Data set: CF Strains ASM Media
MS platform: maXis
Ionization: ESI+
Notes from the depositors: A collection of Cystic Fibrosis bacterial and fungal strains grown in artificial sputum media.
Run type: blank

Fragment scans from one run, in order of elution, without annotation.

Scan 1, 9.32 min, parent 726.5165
687.447/12
686.435/43
685.521/11
685.432/100
665.466/15
664.459/13
663.451/11
662.484/11
627.531/13
607.383/9
581.663/12
575.528/11
563.382/10
535.619/10
482.678/11
389.250/11
331.202/11
309.220/14
293.122/9
291.215/13
254.145/9
249.015/11
244.164/11
233.178/11
232.155/10
206.146/12
204.086/9
203.128/10
186.117/22
184.075/15
175.132/19
131.108/11
117.119/10
117.089/11
101.094/10
86.095/9

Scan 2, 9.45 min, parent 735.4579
735.449/22
733.620/12
733.552/13
733.442/12
732.398/12
731.500/15
696.446/11
668.365/14
618.511/22
608.903/15
599.483/16
591.537/11
591.494/18
575.507/14
547.522/12
522.356/17
505.315/14
458.148/13
425.409/14
418.728/11
366.151/17
346.147/15
339.291/13
337.141/11
314.098/16
311.185/12
294.161/13
266.252/12
248.958/12
197.084/17
185.073/34
184.074/100
164.010/20
162.908/12
120.961/17
86.094/14

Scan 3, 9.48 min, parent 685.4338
685.436/100
677.280/6
651.427/6
647.365/7
618.515/6
610.410/7
609.423/5
608.378/6
553.337/5
548.475/7
547.484/10
525.395/7
520.522/5
515.622/9
505.333/6
496.266/6
458.271/7
439.201/5
405.725/5
389.255/7
377.215/6
326.270/6
325.272/6
252.875/7
252.202/6
249.134/5
234.901/6
213.239/8
213.094/7
211.131/7
185.115/6
184.074/8
183.135/9
120.969/6
117.092/7
87.041/6

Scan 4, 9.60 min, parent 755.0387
740.419/4
739.640/4
738.654/5
695.528/4
688.719/4
616.554/5
604.408/4
576.578/6
570.525/4
487.312/4
432.267/4
313.200/4
302.212/5
291.217/6
287.179/4
273.185/5
261.167/4
245.170/4
244.161/6
233.176/8
229.139/4
215.141/9
213.172/4
197.114/4
186.125/5
185.077/4
185.058/4
184.073/100
175.131/7
157.119/4
125.001/5
117.111/4
117.091/9
115.078/4
105.907/4
87.041/4

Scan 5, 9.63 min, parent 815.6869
813.670/3
813.409/4
812.505/4
796.666/6
795.699/4
718.616/3
645.333/4
635.612/5
634.702/4
634.615/6
632.638/5
619.634/5
618.616/5
617.594/6
616.610/8
604.609/7
577.523/3
575.504/4
465.371/3
389.070/5
370.372/6
283.278/6
282.276/5
266.279/4
265.275/6
264.266/12
247.245/5
198.224/4
185.074/12
184.106/4
184.074/100
177.106/3
153.128/4
151.152/4
137.139/4
104.105/4

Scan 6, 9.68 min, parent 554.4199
552.625/26
552.500/11
551.630/32
551.234/13
550.618/10
534.556/17
534.354/16
524.379/12
488.393/13
450.268/14
384.134/11
356.185/11
353.265/11
327.202/13
324.892/12
315.198/15
311.293/16
284.226/13
283.285/14
283.174/10
282.281/11
281.024/12
278.282/16
277.801/11
275.114/12
269.094/12
265.269/10
264.267/100
256.278/18
254.249/10
212.943/17
149.130/17
133.084/11
117.091/13
115.982/17
115.963/13

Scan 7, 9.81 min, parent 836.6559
836.659/84
834.680/9
834.518/14
832.721/9
832.674/15
808.851/7
794.550/7
780.594/7
775.640/8
690.635/9
666.383/7
654.561/7
618.436/9
593.501/7
577.511/9
557.300/7
551.487/10
539.172/7
508.273/9
487.169/8
423.276/10
411.007/9
322.014/14
320.187/8
305.975/9
264.266/8
247.230/9
209.761/11
185.075/16
184.073/100
176.839/10
174.996/9
173.157/7
146.985/8
122.102/9
95.082/10

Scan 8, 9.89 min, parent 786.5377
786.532/19
784.583/34
784.081/10
783.577/13
782.561/17
689.653/20
663.449/12
605.577/11
603.530/15
487.327/17
419.298/12
390.255/11
360.256/10
351.277/10
287.186/11
284.823/11
273.183/19
261.170/12
256.163/11
244.161/18
215.146/18
204.048/15
203.126/12
202.223/14
200.123/10
186.127/34
185.074/18
184.073/100
176.141/10
175.133/47
157.099/14
142.026/10
126.131/10
117.090/21
115.069/12
102.949/11

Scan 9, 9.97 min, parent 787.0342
785.526/8
785.437/8
784.592/29
783.566/7
782.577/10
778.550/7
768.945/7
725.560/7
689.642/24
675.636/7
666.490/9
663.448/12
647.400/9
618.515/7
606.551/7
563.385/10
430.768/8
430.286/9
326.173/7
302.212/12
261.172/9
244.164/7
233.177/8
215.137/9
190.078/9
186.128/22
185.075/15
184.072/100
180.113/9
176.133/11
157.097/11
145.090/8
124.090/7
116.078/11
115.072/12
87.037/11

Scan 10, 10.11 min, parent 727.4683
727.473/24
725.549/51
725.434/14
724.490/14
686.445/22
685.439/34
666.482/32
666.331/16
660.596/16
628.547/14
587.522/15
510.233/17
475.284/15
459.314/14
387.065/14
351.753/16
325.146/16
307.276/17
283.121/14
280.188/14
258.160/18
239.087/17
229.143/35
215.191/18
203.128/34
200.118/37
185.123/14
184.072/100
175.129/13
156.850/15
145.083/16
139.071/14
117.087/15
116.140/21
115.074/23
87.069/16

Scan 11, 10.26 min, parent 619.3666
619.364/20
558.012/66
541.007/11
540.005/100
505.319/9
493.999/11
477.994/60
475.991/21
457.985/9
455.991/45
416.959/10
415.972/14
413.976/11
394.219/8
393.973/32
391.678/10
373.971/16
351.959/17
331.955/10
331.001/8
309.943/10
292.927/9
291.941/15
290.926/13
288.937/8
287.941/14
274.933/9
269.929/8
248.977/8
246.986/9
206.972/11
168.001/10
144.002/9
142.940/8
136.951/11
105.983/10

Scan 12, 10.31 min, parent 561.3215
561.318/34
559.519/23
559.462/8
559.380/35
558.370/12
551.407/10
529.174/9
518.383/9
516.325/7
456.506/11
447.290/8
445.039/8
388.991/9
371.350/8
328.294/8
327.339/27
326.319/10
310.711/9
310.312/66
309.327/22
308.308/8
299.307/24
283.278/9
282.280/100
281.291/14
257.786/11
252.272/7
248.112/11
208.212/10
178.051/9
149.874/9
133.978/10
109.097/8
99.079/9
95.080/8
84.040/8

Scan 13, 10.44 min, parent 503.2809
503.283/100
501.446/7
501.385/8
493.759/8
481.255/8
457.281/17
445.338/13
411.438/10
400.238/6
331.334/6
327.294/8
291.029/10
284.273/7
242.019/12
193.003/11
184.885/7
157.015/11

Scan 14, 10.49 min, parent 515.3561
515.352/100
513.526/12
512.841/10
512.501/8
507.807/8
497.206/9
481.364/8
473.265/7
471.329/8
469.282/8
455.391/7
431.218/8
415.821/9
408.798/9
405.172/9
397.792/10
381.808/8
372.796/8
363.804/13
336.795/12
334.984/9
319.807/8
318.793/20
313.165/8
311.300/12
305.179/9
285.817/12
284.263/7
283.342/13
280.958/8
265.798/14
256.257/12
227.088/9
161.038/7
158.090/9
86.094/7

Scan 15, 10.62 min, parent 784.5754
784.576/10
782.548/16
782.185/23
781.189/23
780.554/19
780.518/13
641.532/10
620.525/9
619.515/14
617.516/17
611.845/10
598.484/10
597.489/16
560.421/10
517.312/11
516.286/10
481.382/9
399.233/10
373.095/10
361.284/12
319.217/11
292.870/11
287.011/9
267.118/11
236.803/9
234.179/9
203.136/9
200.119/11
184.116/11
184.074/100
177.116/10
157.125/10
146.985/10
117.094/12
88.043/10
87.042/22

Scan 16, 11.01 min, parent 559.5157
559.524/100
557.921/5
557.462/6
557.372/8
556.587/9
521.384/10
521.166/9
515.317/50
514.521/10
513.507/10
513.352/10
497.366/11
491.328/12
473.269/11
457.276/6
439.318/11
429.276/13
395.187/14
389.231/10
360.317/9
346.095/14
330.853/8
329.192/6
312.290/10
302.248/9
276.157/10
231.193/10
207.023/13
204.986/14
184.029/12
137.130/16
120.982/14
119.957/17

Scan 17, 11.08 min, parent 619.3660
619.362/78
617.572/24
617.399/19
601.987/17
600.618/16
573.355/18
571.539/19
562.286/19
559.017/16
558.016/21
540.005/100
495.984/16
477.990/50
475.991/16
472.776/18
455.986/25
415.972/37
394.050/27
393.969/35
374.941/17
354.945/17
348.923/16
341.312/18
291.944/15
269.935/20
227.955/22
218.126/21
210.032/16
208.999/16
204.972/20
191.971/23
186.967/18
173.215/15
167.065/24
146.913/18
133.087/15

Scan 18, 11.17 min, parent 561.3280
561.326/100
559.663/10
559.519/50
559.442/11
559.380/58
546.048/15
516.322/14
515.392/11
513.499/11
476.149/9
473.265/10
463.195/9
457.276/11
446.476/12
415.246/9
400.238/11
397.008/9
364.992/11
344.426/12
311.009/11
310.340/9
310.312/14
309.318/12
309.287/11
285.276/11
282.280/47
281.285/10
265.267/12
251.045/15
185.150/11
184.137/10
168.009/12
161.018/10
134.086/10
95.086/17
90.975/17

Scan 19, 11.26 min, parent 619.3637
619.367/100
617.439/31
615.577/12
602.089/13
598.908/18
558.019/48
541.015/33
540.009/71
529.481/14
525.883/12
477.994/38
475.988/24
455.990/23
421.221/15
416.967/21
415.973/21
413.978/14
394.975/22
393.980/26
376.867/13
375.194/17
374.002/13
351.959/14
347.965/15
331.949/13
308.937/15
287.965/12
277.202/16
269.929/18
268.827/17
266.936/13
245.934/13
230.981/14
206.966/14
189.008/14
105.076/14

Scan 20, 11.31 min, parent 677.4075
677.409/100
674.913/12
674.671/11
663.451/16
662.970/6
659.556/13
656.593/9
656.007/13
631.432/11
631.397/6
629.630/15
619.520/6
619.359/9
617.565/8
616.580/8
593.245/10
593.018/8
551.324/11
464.441/9
441.320/9
441.216/11
428.001/11
378.826/7
366.806/10
351.221/9
325.104/13
292.306/22
268.266/12
264.273/10
255.115/13
232.125/12
229.082/11
175.965/6
140.904/12

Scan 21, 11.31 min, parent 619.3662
619.369/100
617.740/23
582.737/21
573.360/17
558.026/40
541.002/26
540.005/100
493.992/17
493.380/18
477.985/52
475.991/32
457.986/51
455.994/61
437.025/19
436.033/18
413.976/17
397.994/17
397.039/27
373.944/20
354.940/19
353.938/20
315.203/21
312.006/18
290.926/17
289.949/20
289.005/17
287.948/42
282.079/19
274.940/21
264.186/21
262.258/22
250.904/19
248.000/23
212.918/21
206.972/19
125.991/33

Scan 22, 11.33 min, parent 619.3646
619.367/71
580.460/14
558.020/38
541.015/29
540.008/100
479.003/15
477.989/41
458.063/22
457.973/18
415.970/16
413.974/18
406.923/20
393.973/36
391.985/18
386.991/16
381.222/14
371.960/14
354.956/22
353.950/21
351.966/19
331.982/19
291.993/17
281.938/15
269.933/16
268.915/25
264.306/18
261.884/19
254.931/23
249.263/19
246.925/19
243.853/22
212.911/15
183.014/16
171.102/20
135.122/20
126.001/16

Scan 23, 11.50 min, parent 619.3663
619.362/69
598.223/15
582.761/11
574.360/11
573.370/17
558.020/13
540.005/100
504.297/11
492.545/13
477.996/15
475.994/20
455.998/24
454.127/11
445.393/14
415.975/12
413.985/15
386.972/17
383.312/11
370.943/10
351.961/20
336.963/13
331.968/11
329.246/16
317.132/13
309.955/11
291.935/10
263.256/13
262.258/10
245.944/13
208.979/12
194.970/13
189.014/12
186.961/13
185.952/14
118.001/15
80.944/16

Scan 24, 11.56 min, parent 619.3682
619.368/86
599.692/20
574.351/21
573.365/23
558.075/19
558.010/28
557.967/17
553.361/15
549.277/16
541.004/15
540.086/20
540.006/100
483.705/21
477.993/40
457.995/24
455.987/16
415.974/17
413.978/28
412.007/16
411.967/17
393.966/19
371.974/25
351.974/18
331.945/16
327.031/19
316.948/17
290.938/14
272.943/14
264.272/14
258.892/20
233.174/17
228.922/19
225.996/14
218.919/17
178.110/18
107.963/22

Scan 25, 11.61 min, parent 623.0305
623.036/100
621.407/15
621.363/16
620.367/22
619.430/21
610.277/14
584.994/14
560.020/14
558.079/14
558.023/32
540.006/88
533.188/15
477.985/29
475.986/14
475.286/16
470.889/15
457.983/20
456.027/20
455.985/28
422.830/16
415.971/34
413.997/25
395.298/14
393.968/33
358.786/14
354.951/18
353.953/15
352.019/17
351.956/16
349.974/15
309.955/17
291.943/16
288.944/17
262.934/14
204.187/14
127.993/15

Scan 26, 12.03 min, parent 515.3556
515.349/100
513.512/9
513.428/12
513.396/10
513.318/10
513.241/14
479.281/12
469.342/9
453.369/12
399.232/12
381.804/8
381.124/8
372.174/11
353.198/10
348.295/11
348.098/13
343.817/11
336.806/9
333.109/7
319.007/12
311.297/13
301.820/16
298.713/14
284.300/12
257.269/7
256.272/10
245.847/7
242.923/13
206.886/7
201.862/10
189.988/12
180.901/14
175.040/15
151.150/15
133.087/9
85.097/13

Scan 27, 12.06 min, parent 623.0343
623.035/100
621.218/15
620.381/17
619.421/16
619.371/23
576.153/18
575.614/16
558.017/40
540.011/85
539.458/19
495.997/19
478.112/23
477.982/34
476.003/22
462.135/21
457.982/22
456.996/18
455.981/19
432.197/20
427.980/16
415.973/25
408.247/17
393.967/36
391.973/41
341.190/21
340.357/18
332.961/15
311.300/37
282.961/18
271.938/20
265.875/21
259.954/15
191.957/16
177.119/22
117.092/17
111.043/17

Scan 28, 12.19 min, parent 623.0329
623.032/100
620.451/17
620.356/24
612.583/17
587.329/16
558.115/19
558.019/23
542.876/17
540.133/18
540.008/37
539.444/17
538.014/21
512.990/18
480.998/16
477.988/53
475.997/21
472.724/19
457.986/16
427.245/16
415.972/55
397.970/16
396.958/16
354.944/19
334.933/18
331.960/29
329.958/19
322.318/17
291.939/17
274.277/19
273.912/17
272.936/18
270.243/17
143.102/18
125.990/19
123.994/18
122.861/16

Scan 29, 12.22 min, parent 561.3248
561.324/100
559.511/12
559.387/57
558.493/9
516.325/14
515.370/12
515.327/17
497.011/9
469.320/14
458.301/12
448.267/11
442.315/6
440.414/8
435.414/8
417.249/9
416.770/6
416.243/10
371.193/9
343.828/10
328.377/14
327.342/8
322.022/8
309.329/17
299.153/15
283.064/10
282.269/9
281.298/12
258.112/12
251.124/8
240.198/8
231.087/9
220.198/14
211.108/12
197.003/9
140.074/15
109.104/16

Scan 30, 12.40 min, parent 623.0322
623.036/81
621.371/21
620.628/18
620.532/21
620.455/18
620.372/42
583.025/20
558.013/19
557.976/20
540.008/100
497.982/19
494.015/18
477.988/31
457.986/49
456.998/18
455.982/38
415.971/43
396.964/20
393.967/30
391.997/17
373.959/21
371.978/17
355.364/24
352.948/19
333.944/22
331.949/17
331.026/20
309.951/19
289.941/29
274.936/21
264.273/23
250.916/17
228.967/27
183.065/21
133.969/20
74.061/24

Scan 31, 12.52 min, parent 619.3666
619.365/100
573.363/22
559.781/20
558.018/33
541.009/20
540.010/74
490.293/22
478.981/18
477.980/20
475.988/40
443.055/24
416.944/16
415.978/23
407.115/21
393.987/18
373.971/17
360.974/26
353.946/17
352.026/17
351.963/22
350.997/19
331.949/17
321.009/17
313.172/17
312.979/19
304.950/23
281.174/24
278.982/21
264.270/34
261.126/21
250.973/17
243.937/17
235.126/17
206.900/28
184.882/21
135.124/24

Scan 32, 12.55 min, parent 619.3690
619.366/100
617.410/21
584.576/21
574.341/25
573.879/19
573.350/30
541.011/21
540.005/81
477.986/23
475.995/27
475.152/19
458.002/19
455.998/35
441.341/19
415.980/28
413.977/21
413.938/19
399.193/20
393.967/20
352.933/27
346.991/24
333.160/20
329.955/19
316.994/23
310.992/23
290.919/21
289.945/21
270.315/19
268.993/22
226.947/22
226.882/21
212.975/27
209.025/21
184.890/26
157.119/29
126.008/27

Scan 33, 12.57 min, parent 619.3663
619.367/100
609.399/13
573.341/13
569.303/14
559.517/20
558.015/33
549.021/23
541.012/13
540.121/15
540.002/48
479.016/16
477.989/30
458.271/14
422.749/15
418.155/18
416.957/15
415.278/15
414.950/13
396.952/13
395.350/15
394.966/13
373.969/21
354.021/17
353.979/17
353.942/15
349.972/15
331.951/15
327.967/14
309.965/24
292.920/14
290.931/14
283.272/14
269.940/18
204.974/13
125.988/17
90.975/18

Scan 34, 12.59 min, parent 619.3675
619.367/100
617.634/27
616.597/28
616.564/33
615.578/22
560.514/23
558.023/46
543.357/26
541.011/24
540.007/100
519.987/23
515.816/33
478.002/38
475.982/62
457.999/31
446.933/31
415.972/22
395.970/24
373.222/35
371.959/23
361.317/32
353.956/26
336.769/34
311.939/23
309.955/26
288.995/34
284.290/25
274.943/23
262.245/22
259.039/34
248.977/22
239.105/26
233.909/26
212.917/32
208.961/27
141.043/31

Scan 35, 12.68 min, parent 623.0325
623.029/71
620.365/40
558.028/39
540.073/19
540.008/100
498.009/20
487.341/17
477.993/34
475.993/31
459.532/23
457.974/18
455.996/31
436.000/21
425.939/16
417.018/23
415.966/34
393.973/24
381.319/18
374.945/18
361.174/21
353.954/57
353.004/22
351.956/21
351.015/19
334.941/18
331.955/21
318.802/22
312.171/21
311.950/33
287.952/19
281.065/17
264.270/17
248.916/17
222.982/20
216.953/20
163.007/18

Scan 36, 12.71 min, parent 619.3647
619.367/100
617.636/12
617.574/15
616.591/25
609.703/15
577.681/14
559.010/12
558.155/15
558.028/15
548.993/13
540.974/12
540.011/32
485.166/16
477.988/21
477.017/15
475.994/19
455.976/16
455.153/13
418.009/12
415.982/19
412.984/14
375.179/14
373.956/14
357.143/11
354.968/12
349.959/11
341.003/12
333.930/11
331.960/13
289.959/13
286.812/15
267.953/15
226.944/12
207.986/13
199.135/16
183.951/12

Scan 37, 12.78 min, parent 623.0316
623.034/100
621.425/21
621.386/20
620.370/37
619.520/20
614.375/20
558.012/30
541.005/42
540.004/43
494.462/26
493.995/26
479.025/24
475.994/31
460.018/22
455.987/44
438.123/26
416.953/21
413.986/20
398.994/21
393.961/74
392.040/29
353.949/20
351.956/31
351.022/19
349.954/27
334.937/26
319.213/19
307.953/24
289.945/24
264.315/21
264.260/19
191.963/26
190.970/25
187.963/24
183.092/19
123.999/23

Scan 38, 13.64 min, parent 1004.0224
980.934/8
955.593/9
946.808/6
946.428/6
946.049/11
945.982/18
944.996/14
943.984/100
930.662/7
921.990/14
895.363/7
870.034/8
856.129/6
854.786/8
848.561/12
843.612/11
833.624/7
795.008/10
789.257/8
766.675/6
756.499/12
744.383/7
728.700/6
696.959/11
663.158/10
662.851/6
622.037/7
596.764/10
515.766/11
479.851/8
476.860/9
472.201/8
460.153/10
329.884/9
317.918/7
176.038/7

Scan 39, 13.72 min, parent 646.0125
646.013/10
644.146/5
644.011/100
643.697/4
635.131/5
622.025/5
621.058/5
611.706/5
579.099/4
579.008/5
573.435/5
568.452/6
561.771/5
559.431/6
537.796/5
534.239/5
533.577/5
530.936/5
522.748/7
516.389/6
502.173/6
501.812/6
498.828/5
487.032/6
484.443/6
451.770/5
438.322/6
412.349/7
367.140/5
342.160/6
339.363/8
332.046/4
311.917/4
247.048/5
227.181/8
196.010/4
